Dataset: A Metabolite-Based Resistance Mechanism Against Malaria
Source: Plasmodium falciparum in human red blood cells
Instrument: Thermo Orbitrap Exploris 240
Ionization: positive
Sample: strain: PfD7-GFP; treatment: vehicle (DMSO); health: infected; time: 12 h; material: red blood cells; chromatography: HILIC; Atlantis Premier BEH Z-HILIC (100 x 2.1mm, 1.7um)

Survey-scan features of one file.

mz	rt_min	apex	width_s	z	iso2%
88.5797	17.30	2.1e5	36	-	-
845.8297	17.30	2.0e5	12	-	-
893.7014	17.30	2.0e5	9	-	-
793.0522	17.30	1.8e5	5	-	-
758.1005	17.30	1.8e5	12	-	-
845.1629	17.30	1.5e5	29	-	-
888.9972	17.30	1.4e5	9	-	-
893.9951	17.32	3.4e5	7	-	-
794.8414	17.32	3.1e5	32	-	-
813.1103	17.32	2.2e5	22	-	-
795.3677	17.32	2.1e5	14	-	-
794.5778	17.32	2.1e5	20	-	-
779.6999	17.32	2.0e5	9	-	-
793.8394	17.32	1.6e5	10	-	-
857.1689	17.32	1.5e5	6	-	-
846.9411	17.33	4.4e5	13	-	-
844.8868	17.33	4.3e5	11	-	-
888.2917	17.33	3.4e5	6	-	-
802.5227	17.33	3.3e5	18	-	-
759.0995	17.33	2.7e5	28	-	-
797.8423	17.33	2.6e5	17	-	-
894.0538	17.33	2.4e5	15	-	-
760.5485	17.33	2.3e5	7	-	-
850.1127	17.33	2.2e5	28	-	-
892.4687	17.33	1.8e5	9	-	-
885.4088	17.33	1.7e5	6	-	-
798.6843	17.33	1.5e5	7	-	-
793.6828	17.33	1.4e5	5	-	-
888.7032	17.33	1.4e5	9	-	-
845.9400	17.33	1.3e5	10	-	-
888.2337	17.35	4.2e5	15	-	-
838.0525	17.35	4.0e5	8	3	-
837.8860	17.35	2.3e5	22	2	-
190.9791	17.35	2.1e5	51	-	-
896.8789	17.35	1.9e5	10	-	-
893.5284	17.35	1.5e5	21	-	-
849.3304	17.35	1.1e5	11	-	-
756.9506	17.36	2.7e5	10	-	-
798.9459	17.36	2.5e5	25	-	-
886.4667	17.36	2.3e5	13	-	-
795.4199	17.36	2.1e5	7	-	-
888.9397	17.36	1.8e5	8	-	-
850.5030	17.36	1.5e5	6	-	-
802.3128	17.36	1.4e5	12	-	-
838.4970	17.36	1.3e5	5	-	-
847.6600	17.36	1.3e5	7	-	-
850.8804	17.36	1.2e5	6	-	-
893.9370	17.38	4.1e5	7	-	-
839.1078	17.38	3.3e5	12	-	-
887.4099	17.38	3.0e5	5	-	-
758.3503	17.38	3.0e5	6	-	-
838.6643	17.38	2.7e5	5	2	-
800.5239	17.38	2.7e5	7	-	-
895.4045	17.38	1.9e5	6	-	-
794.1024	17.38	1.8e5	8	1	-
886.3495	17.38	1.5e5	7	-	-
756.3487	17.38	1.4e5	6	-	-
151.0963	17.38	1.2e5	25	-	-
886.1739	17.38	9.9e4	6	-	-
759.2005	17.40	1.9e5	6	-	-
894.1726	17.41	4.2e5	6	-	-
892.1158	17.41	2.6e5	5	-	-
840.8863	17.41	2.2e5	11	-	-
891.4693	17.41	2.1e5	21	-	-
890.2337	17.41	2.1e5	10	-	-
890.1763	17.41	1.7e5	6	-	-
721.5261	17.41	1.5e5	6	-	-
192.9760	17.41	1.1e5	30	-	-
210.1096	17.41	8.1e4	4	-	-
842.8328	17.43	2.2e5	9	2	-
843.2762	17.43	1.8e5	11	-	-
894.7013	17.43	1.1e5	7	-	-
887.9983	17.43	9.6e4	5	-	-
838.6090	17.44	1.4e5	6	-	-
858.1132	17.46	1.2e5	10	-	-
723.3362	17.46	1.2e5	6	-	-
758.4512	17.49	7.8e4	4	-	-
69.0447	17.49	6.3e4	29	-	-
112.0949	17.52	6.8e4	61	-	-
494.8112	17.52	6.2e4	11	-	-
844.1647	17.52	6.0e4	5	-	-
139.1228	17.53	2.2e5	67	-	-
838.0514	17.53	6.7e4	3	-	-
157.1334	17.55	1.1e5	77	-	-
843.8916	17.55	7.9e4	4	-	-
72.0807	17.56	2.5e5	57	-	-
143.1542	17.56	1.1e5	62	-	-
144.1382	17.56	7.8e4	56	-	-
113.1072	17.58	5.1e5	38	-	-
102.1276	17.58	3.6e5	29	-	-
194.1174	17.58	2.8e5	33	-	-
184.1807	17.59	1.8e5	32	-	-
116.1068	17.59	1.1e5	75	-	-
159.1490	17.59	5.8e4	59	-	-
115.1229	17.61	5.2e5	20	1	-
123.0552	17.64	3.0e5	7	-	-
88.0756	17.66	3.0e5	7	-	-
75.0933	17.90	7.4e4	74	-	-
115.1229	17.92	4.8e5	14	-	-
194.1174	17.92	2.0e5	14	-	-
115.1228	17.98	5.3e5	10	-	-
184.9854	17.98	2.9e5	14	-	-
113.1072	18.00	4.5e5	10	-	-
184.1806	18.03	1.9e5	37	1	-
182.1650	18.06	1.2e5	64	-	-
102.1276	18.09	4.0e5	13	-	-
210.1963	18.12	6.0e4	69	-	-
194.1173	18.15	1.6e5	9	-	-
156.1494	18.15	7.4e4	60	-	-
74.0976	18.22	1.8e5	11	-	-
115.1228	18.24	4.5e5	6	-	-
113.1072	18.26	4.0e5	6	-	-
167.1541	18.38	2.2e5	74	-	-
194.1173	18.58	1.3e5	10	-	-
194.1172	18.62	1.3e5	4	-	-
194.1172	18.76	1.4e5	16	-	-
239.1486	19.29	4.2e5	80	-	-
194.1172	19.30	1.6e5	24	-	-
194.1172	19.72	1.6e5	28	-	-
